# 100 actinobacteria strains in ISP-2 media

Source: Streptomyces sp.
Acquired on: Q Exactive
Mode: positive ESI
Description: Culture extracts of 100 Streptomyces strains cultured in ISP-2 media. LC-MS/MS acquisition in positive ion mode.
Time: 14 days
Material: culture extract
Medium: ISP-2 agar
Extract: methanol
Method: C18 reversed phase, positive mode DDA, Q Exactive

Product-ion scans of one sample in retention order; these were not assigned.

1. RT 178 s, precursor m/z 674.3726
moz=183.149 | h=47
moz=211.144 | h=83
moz=212.148 | h=5
moz=215.066 | h=4
moz=300.155 | h=21
moz=312.192 | h=15
moz=328.150 | h=22
moz=330.202 | h=100
moz=331.205 | h=10
moz=425.203 | h=10

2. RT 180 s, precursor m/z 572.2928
moz=185.092 | h=4
moz=201.123 | h=21
moz=213.087 | h=5
moz=229.118 | h=11
moz=229.155 | h=100
moz=230.158 | h=6
moz=344.181 | h=8

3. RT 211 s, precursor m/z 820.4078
moz=183.149 | h=99
moz=211.144 | h=100
moz=283.129 | h=92
moz=294.181 | h=20
moz=300.155 | h=42
moz=312.192 | h=83
moz=328.150 | h=64
moz=425.203 | h=25
moz=475.255 | h=20
moz=493.266 | h=70

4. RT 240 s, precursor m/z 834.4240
moz=183.149 | h=62
moz=196.097 | h=23
moz=211.144 | h=67
moz=297.144 | h=100
moz=300.155 | h=41
moz=312.192 | h=85
moz=328.150 | h=61
moz=425.203 | h=22
moz=489.271 | h=17
moz=507.281 | h=41

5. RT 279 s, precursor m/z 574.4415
moz=556.433 | h=1
moz=574.442 | h=100

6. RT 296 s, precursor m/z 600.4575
moz=123.080 | h=1
moz=582.449 | h=2
moz=600.458 | h=100

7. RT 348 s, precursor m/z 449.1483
moz=101.060 | h=7
moz=111.080 | h=6
moz=113.059 | h=7
moz=115.075 | h=8
moz=123.080 | h=10
moz=337.023 | h=53
moz=393.086 | h=100
moz=394.089 | h=8
moz=409.162 | h=72
moz=449.148 | h=8

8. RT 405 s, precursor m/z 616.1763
moz=101.060 | h=4
moz=115.075 | h=3
moz=123.042 | h=7
moz=123.080 | h=8
moz=137.096 | h=3
moz=139.075 | h=3
moz=181.084 | h=3
moz=211.094 | h=3
moz=557.162 | h=12
moz=616.177 | h=100

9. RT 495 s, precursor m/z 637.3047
moz=337.023 | h=7
moz=393.086 | h=12
moz=469.118 | h=10
moz=525.180 | h=64
moz=526.183 | h=10
moz=581.243 | h=100
moz=582.246 | h=20
moz=637.306 | h=8

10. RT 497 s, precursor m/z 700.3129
moz=659.287 | h=100
moz=660.290 | h=21
moz=700.313 | h=16

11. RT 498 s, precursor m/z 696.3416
moz=525.180 | h=31
moz=526.183 | h=4
moz=581.243 | h=100
moz=582.246 | h=18
moz=637.305 | h=28
moz=638.308 | h=6

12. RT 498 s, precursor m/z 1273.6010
moz=525.180 | h=26
moz=581.243 | h=100
moz=582.246 | h=9
moz=637.305 | h=29

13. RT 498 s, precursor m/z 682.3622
moz=123.042 | h=13
moz=123.080 | h=11
moz=525.180 | h=26
moz=528.188 | h=8
moz=581.243 | h=100
moz=582.246 | h=15
moz=583.248 | h=8
moz=584.253 | h=19
moz=585.255 | h=9
moz=637.305 | h=43

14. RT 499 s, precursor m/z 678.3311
moz=393.086 | h=5
moz=525.180 | h=40
moz=526.183 | h=6
moz=581.243 | h=100
moz=582.246 | h=21
moz=637.305 | h=20
moz=638.309 | h=5

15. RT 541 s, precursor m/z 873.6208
moz=315.156 | h=4
moz=441.297 | h=91
moz=442.300 | h=11
moz=455.313 | h=100
moz=456.316 | h=13

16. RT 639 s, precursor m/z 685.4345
moz=123.041 | h=11
moz=137.057 | h=8
moz=205.858 | h=3
moz=237.109 | h=4
moz=267.120 | h=4
moz=295.114 | h=3
moz=329.157 | h=3
moz=558.946 | h=4
moz=653.538 | h=3
moz=685.435 | h=100

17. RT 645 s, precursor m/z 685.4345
moz=120.966 | h=20
moz=123.042 | h=9
moz=137.058 | h=6
moz=164.008 | h=45
moz=181.083 | h=5
moz=226.951 | h=21
moz=523.472 | h=25
moz=545.454 | h=34
moz=643.431 | h=10
moz=685.435 | h=100
